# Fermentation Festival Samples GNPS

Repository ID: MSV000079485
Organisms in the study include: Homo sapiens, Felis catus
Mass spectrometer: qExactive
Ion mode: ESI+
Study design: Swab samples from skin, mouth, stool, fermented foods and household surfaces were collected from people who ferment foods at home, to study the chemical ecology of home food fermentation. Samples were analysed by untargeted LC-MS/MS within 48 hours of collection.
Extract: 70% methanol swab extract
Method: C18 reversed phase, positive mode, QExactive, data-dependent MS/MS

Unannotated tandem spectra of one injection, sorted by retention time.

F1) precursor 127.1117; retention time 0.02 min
m/z | RA
109.065 | 12
109.101 | 100
127.112 | 15

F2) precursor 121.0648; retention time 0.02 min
m/z | RA
103.054 | 24
105.070 | 31
111.113 | 2
119.086 | 3
121.065 | 100

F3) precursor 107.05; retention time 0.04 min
m/z | RA
105.045 | 9
105.070 | 34
107.049 | 100

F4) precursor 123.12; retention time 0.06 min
m/z | RA
105.034 | 57
105.070 | 4
123.117 | 100

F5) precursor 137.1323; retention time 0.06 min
m/z | RA
109.065 | 91
109.101 | 24
119.049 | 10
119.085 | 7
137.132 | 100

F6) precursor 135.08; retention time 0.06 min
m/z | RA
105.070 | 10
107.049 | 31
107.086 | 100
109.065 | 6
119.086 | 9
135.080 | 37

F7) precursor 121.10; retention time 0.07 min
m/z | RA
103.055 | 43
105.045 | 4
105.070 | 46
119.085 | 5
121.101 | 100

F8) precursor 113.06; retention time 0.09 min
m/z | RA
110.953 | 4
113.060 | 100

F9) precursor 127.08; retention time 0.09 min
m/z | RA
109.065 | 12
109.101 | 100

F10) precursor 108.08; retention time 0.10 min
m/z | RA
108.045 | 23
108.052 | 16
108.081 | 100

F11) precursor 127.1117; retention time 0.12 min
m/z | RA
109.065 | 12
109.101 | 100
127.112 | 18

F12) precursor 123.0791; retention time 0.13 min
m/z | RA
105.034 | 78
121.118 | 4
123.080 | 100

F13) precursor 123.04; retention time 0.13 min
m/z | RA
105.034 | 100
105.045 | 19
107.924 | 5

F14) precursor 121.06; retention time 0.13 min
m/z | RA
103.055 | 53
105.045 | 8
105.070 | 100
119.085 | 8

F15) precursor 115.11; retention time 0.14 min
m/z | RA
100.887 | 100

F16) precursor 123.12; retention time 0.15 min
m/z | RA
105.034 | 70
123.117 | 100

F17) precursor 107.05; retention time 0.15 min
m/z | RA
105.045 | 10
105.070 | 36
107.049 | 100

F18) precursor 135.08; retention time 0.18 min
m/z | RA
105.070 | 9
107.049 | 33
107.086 | 100
109.065 | 5
117.070 | 4
119.086 | 8
135.080 | 37

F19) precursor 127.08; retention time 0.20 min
m/z | RA
109.065 | 11
109.101 | 100

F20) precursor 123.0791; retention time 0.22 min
m/z | RA
105.034 | 88
108.058 | 6
123.080 | 100

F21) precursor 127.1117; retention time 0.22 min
m/z | RA
109.065 | 12
109.101 | 100
127.112 | 16

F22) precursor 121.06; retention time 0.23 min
m/z | RA
103.055 | 57
105.045 | 9
105.070 | 100
119.086 | 7

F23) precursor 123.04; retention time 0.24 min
m/z | RA
105.034 | 100
105.070 | 5

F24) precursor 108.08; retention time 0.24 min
m/z | RA
106.074 | 7
108.081 | 100

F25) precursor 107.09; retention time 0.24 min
m/z | RA
105.045 | 41
105.070 | 100

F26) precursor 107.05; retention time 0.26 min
m/z | RA
105.045 | 10
105.070 | 30
107.049 | 100

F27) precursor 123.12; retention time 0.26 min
m/z | RA
105.034 | 63
123.117 | 100

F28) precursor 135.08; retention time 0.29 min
m/z | RA
105.070 | 8
107.049 | 34
107.086 | 100
117.070 | 6
119.086 | 9
135.080 | 41

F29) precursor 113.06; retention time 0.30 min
m/z | RA
113.023 | 15
113.060 | 100
113.096 | 91

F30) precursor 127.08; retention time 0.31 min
m/z | RA
109.065 | 11
109.101 | 100

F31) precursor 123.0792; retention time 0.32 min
m/z | RA
105.034 | 82
123.080 | 100

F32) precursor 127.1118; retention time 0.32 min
m/z | RA
109.065 | 10
109.101 | 100
127.112 | 15

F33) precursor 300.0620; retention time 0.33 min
m/z | RA
205.954 | 3
238.076 | 3
286.028 | 12
300.062 | 100

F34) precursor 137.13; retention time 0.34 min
m/z | RA
109.065 | 100
109.101 | 24
119.049 | 20
119.086 | 6
137.132 | 84

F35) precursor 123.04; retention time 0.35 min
m/z | RA
105.034 | 100

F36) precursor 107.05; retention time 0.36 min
m/z | RA
105.045 | 11
105.070 | 34
107.049 | 100

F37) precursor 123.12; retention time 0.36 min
m/z | RA
104.885 | 3
105.034 | 74
121.101 | 4
123.117 | 100

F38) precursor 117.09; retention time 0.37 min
m/z | RA
113.427 | 12
115.054 | 100
117.091 | 60

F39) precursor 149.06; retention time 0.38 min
m/z | RA
105.034 | 32
107.049 | 4
107.086 | 5
111.044 | 8
121.029 | 81
121.039 | 10
121.101 | 13
131.049 | 12
149.059 | 100

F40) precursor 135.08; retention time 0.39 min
m/z | RA
105.070 | 12
107.049 | 37
107.086 | 100
109.065 | 7
119.086 | 9
135.080 | 37

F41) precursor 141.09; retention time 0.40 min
m/z | RA
123.044 | 7
123.080 | 46
123.117 | 100
124.881 | 5
141.091 | 49

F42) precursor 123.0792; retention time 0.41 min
m/z | RA
105.034 | 76
105.045 | 17
108.057 | 6
123.080 | 100

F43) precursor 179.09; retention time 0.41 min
m/z | RA
105.034 | 7
119.086 | 5
137.082 | 100
161.096 | 10
179.091 | 10

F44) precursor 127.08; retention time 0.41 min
m/z | RA
109.065 | 12
109.101 | 100

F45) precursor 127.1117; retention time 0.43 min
m/z | RA
109.065 | 11
109.101 | 100
127.112 | 15

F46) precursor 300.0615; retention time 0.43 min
m/z | RA
134.060 | 4
190.225 | 5
269.998 | 5
278.805 | 4
282.051 | 6
286.029 | 15
300.062 | 100

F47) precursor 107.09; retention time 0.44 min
m/z | RA
105.045 | 38
105.070 | 100

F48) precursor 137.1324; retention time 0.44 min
m/z | RA
109.065 | 87
109.102 | 28
119.049 | 21
119.086 | 8
137.132 | 100

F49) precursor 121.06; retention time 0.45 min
m/z | RA
103.055 | 53
105.045 | 6
105.070 | 100
119.086 | 8

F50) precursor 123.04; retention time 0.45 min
m/z | RA
105.034 | 100

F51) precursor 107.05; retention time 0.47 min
m/z | RA
105.045 | 10
105.070 | 43
107.049 | 100

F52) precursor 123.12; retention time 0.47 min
m/z | RA
105.034 | 84
108.057 | 4
123.117 | 100

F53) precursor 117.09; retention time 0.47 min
m/z | RA
112.372 | 15
115.054 | 98
117.091 | 100

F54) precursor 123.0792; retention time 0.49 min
m/z | RA
105.034 | 71
105.045 | 10
105.070 | 6
123.080 | 100

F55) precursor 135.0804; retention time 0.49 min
m/z | RA
105.070 | 8
107.049 | 37
107.086 | 100
109.065 | 5
117.070 | 6
119.086 | 8
135.080 | 38

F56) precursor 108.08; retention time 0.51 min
m/z | RA
107.049 | 8
108.045 | 32
108.052 | 10
108.081 | 100
108.089 | 17

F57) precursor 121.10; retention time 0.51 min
m/z | RA
103.054 | 28
105.070 | 50
119.086 | 6
121.101 | 100

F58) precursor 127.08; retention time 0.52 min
m/z | RA
109.065 | 14
109.101 | 100

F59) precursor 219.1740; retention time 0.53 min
m/z | RA
115.980 | 17
130.991 | 1
131.974 | 25
149.984 | 2
159.969 | 14
173.000 | 11
177.979 | 6
191.011 | 14
203.142 | 12
219.174 | 100

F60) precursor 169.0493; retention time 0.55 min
m/z | RA
109.029 | 30
111.008 | 6
111.044 | 4
123.081 | 5
126.031 | 17
141.054 | 100
151.075 | 4
154.026 | 5
169.049 | 79

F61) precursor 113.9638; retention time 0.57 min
m/z | RA
102.948 | 1
108.958 | 2
113.964 | 100

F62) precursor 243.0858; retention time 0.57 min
m/z | RA
123.044 | 14
137.060 | 16
139.982 | 19
140.047 | 62
155.070 | 100
165.054 | 26
181.049 | 73
193.049 | 35
195.065 | 19
207.065 | 30

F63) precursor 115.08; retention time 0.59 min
m/z | RA
114.963 | 5
114.966 | 5
114.972 | 26
115.039 | 2
115.054 | 2
115.075 | 100
115.095 | 49
115.123 | 3

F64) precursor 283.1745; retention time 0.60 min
m/z | RA
133.086 | 100
165.090 | 10
177.112 | 12
205.122 | 5
223.133 | 4
225.109 | 10
229.122 | 4
247.133 | 8
255.030 | 5
265.141 | 99

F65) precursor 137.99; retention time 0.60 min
m/z | RA
114.971 | 100
137.987 | 66

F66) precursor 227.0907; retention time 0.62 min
m/z | RA
109.101 | 37
123.081 | 44
125.096 | 52
140.047 | 38
149.096 | 41
155.070 | 73
167.070 | 47
181.049 | 100
209.080 | 67
227.093 | 52

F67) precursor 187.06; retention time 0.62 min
m/z | RA
109.029 | 5
123.081 | 22
127.039 | 41
141.054 | 17
141.091 | 5
151.075 | 7
155.034 | 100
169.086 | 4
187.060 | 5

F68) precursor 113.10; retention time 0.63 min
m/z | RA
113.023 | 62
113.060 | 31
113.096 | 100

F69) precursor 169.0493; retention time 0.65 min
m/z | RA
109.029 | 30
111.008 | 5
123.080 | 6
126.031 | 16
141.054 | 100
154.026 | 6
169.049 | 77

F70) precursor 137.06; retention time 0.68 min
m/z | RA
109.065 | 62
109.101 | 13
119.049 | 17
119.086 | 5
122.036 | 9
137.060 | 100

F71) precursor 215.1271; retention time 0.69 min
m/z | RA
109.065 | 18
127.112 | 32
133.101 | 7
151.075 | 18
151.111 | 12
155.106 | 19
169.086 | 7
179.107 | 27
197.117 | 18
215.125 | 100

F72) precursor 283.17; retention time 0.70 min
m/z | RA
133.086 | 100
177.112 | 11
225.110 | 8
265.141 | 77

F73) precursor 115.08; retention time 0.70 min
m/z | RA
114.971 | 33
115.039 | 3
115.055 | 2
115.076 | 86
115.095 | 100
115.123 | 3

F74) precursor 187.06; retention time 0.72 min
m/z | RA
109.029 | 5
123.081 | 23
127.039 | 41
141.054 | 17
141.091 | 4
151.075 | 8
155.034 | 100
169.086 | 5
187.060 | 4

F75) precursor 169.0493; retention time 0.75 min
m/z | RA
109.029 | 29
111.008 | 5
123.080 | 4
126.031 | 19
141.054 | 100
154.026 | 6
169.049 | 77

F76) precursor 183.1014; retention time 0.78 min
m/z | RA
113.964 | 43
119.086 | 22
123.081 | 61
125.060 | 96
127.075 | 18
137.096 | 70
147.080 | 26
155.106 | 32
165.091 | 100
183.101 | 80

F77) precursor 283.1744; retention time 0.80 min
m/z | RA
133.086 | 100
177.112 | 11
225.109 | 5
265.141 | 48

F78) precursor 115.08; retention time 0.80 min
m/z | RA
102.866 | 100

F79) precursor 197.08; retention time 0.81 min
m/z | RA
109.065 | 12
125.060 | 33
133.101 | 12
137.096 | 16
151.039 | 100
151.075 | 11
151.112 | 11
179.070 | 46
179.106 | 24
197.080 | 28

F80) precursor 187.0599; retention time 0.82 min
m/z | RA
109.029 | 5
123.080 | 11
127.039 | 43
141.054 | 18
155.034 | 100
187.060 | 5

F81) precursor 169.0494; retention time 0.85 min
m/z | RA
109.029 | 30
109.065 | 4
111.008 | 5
111.044 | 4
126.031 | 18
141.054 | 100
154.026 | 7
169.049 | 73

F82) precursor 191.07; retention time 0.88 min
m/z | RA
116.966 | 30
139.982 | 52
154.969 | 7
167.977 | 100
191.068 | 11

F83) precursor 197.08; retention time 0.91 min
m/z | RA
109.101 | 7
125.060 | 29
133.101 | 8
137.096 | 12
151.039 | 100
151.075 | 9
161.096 | 9
179.070 | 46
179.106 | 18
197.080 | 26

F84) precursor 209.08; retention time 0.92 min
m/z | RA
107.086 | 11
109.065 | 10
123.080 | 18
125.060 | 11
149.059 | 12
149.096 | 13
151.112 | 12
177.054 | 11
194.057 | 16
209.078 | 100

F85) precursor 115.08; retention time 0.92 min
m/z | RA
114.971 | 35
115.054 | 3
115.076 | 100
115.095 | 80
115.123 | 2

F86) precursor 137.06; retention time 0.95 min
m/z | RA
107.086 | 1
109.065 | 6
109.101 | 4
119.049 | 2
119.086 | 2
122.036 | 15
137.060 | 100

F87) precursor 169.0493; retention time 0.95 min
m/z | RA
109.029 | 30
111.008 | 5
111.044 | 4
125.060 | 5
126.031 | 18
141.054 | 100
154.026 | 7
169.049 | 77

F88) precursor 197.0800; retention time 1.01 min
m/z | RA
125.060 | 28
133.101 | 5
137.060 | 5
137.096 | 7
151.039 | 100
151.075 | 7
151.111 | 4
179.070 | 43
179.106 | 8
197.080 | 18

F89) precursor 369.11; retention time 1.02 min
m/z | RA
151.893 | 4
345.801 | 5
351.177 | 8
369.115 | 100

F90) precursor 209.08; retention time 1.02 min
m/z | RA
109.065 | 10
123.080 | 19
149.060 | 9
151.112 | 13
177.054 | 13
178.062 | 10
191.106 | 9
194.057 | 17
203.938 | 11
209.078 | 100

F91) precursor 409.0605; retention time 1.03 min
m/z | RA
185.081 | 25
194.977 | 52
224.987 | 16
268.006 | 27
283.029 | 82
292.005 | 28
307.028 | 100
349.039 | 19
361.039 | 53
409.061 | 35

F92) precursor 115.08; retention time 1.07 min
m/z | RA
114.971 | 76
115.055 | 6
115.076 | 100
115.095 | 89
115.123 | 4

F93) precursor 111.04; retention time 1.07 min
m/z | RA
111.044 | 25
111.081 | 100

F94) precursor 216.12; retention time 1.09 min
m/z | RA
135.080 | 9
139.075 | 9
153.091 | 5
163.075 | 14
181.086 | 100
192.948 | 14
199.096 | 18

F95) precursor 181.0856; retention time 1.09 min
m/z | RA
107.086 | 16
111.081 | 14
121.065 | 16
121.101 | 17
123.080 | 16
135.080 | 56
139.982 | 29
153.091 | 20
163.075 | 99
181.086 | 100

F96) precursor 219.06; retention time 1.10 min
m/z | RA
154.932 | 5
172.942 | 18
184.105 | 11
190.953 | 12
191.059 | 14
194.943 | 19
195.943 | 100
203.143 | 17
213.953 | 5
219.062 | 14

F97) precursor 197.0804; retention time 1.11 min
m/z | RA
125.060 | 30
151.039 | 100
151.075 | 6
179.070 | 44
179.105 | 4
197.080 | 17

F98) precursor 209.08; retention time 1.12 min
m/z | RA
123.080 | 12
125.060 | 7
149.060 | 8
151.039 | 7
151.112 | 9
177.054 | 9
178.062 | 11
194.057 | 15
203.938 | 7
209.078 | 100

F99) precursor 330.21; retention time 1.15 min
m/z | RA
131.070 | 46
157.086 | 11
175.096 | 100
182.995 | 5
193.825 | 6

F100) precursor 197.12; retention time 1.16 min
m/z | RA
125.060 | 29
151.039 | 100
151.075 | 5
179.070 | 40
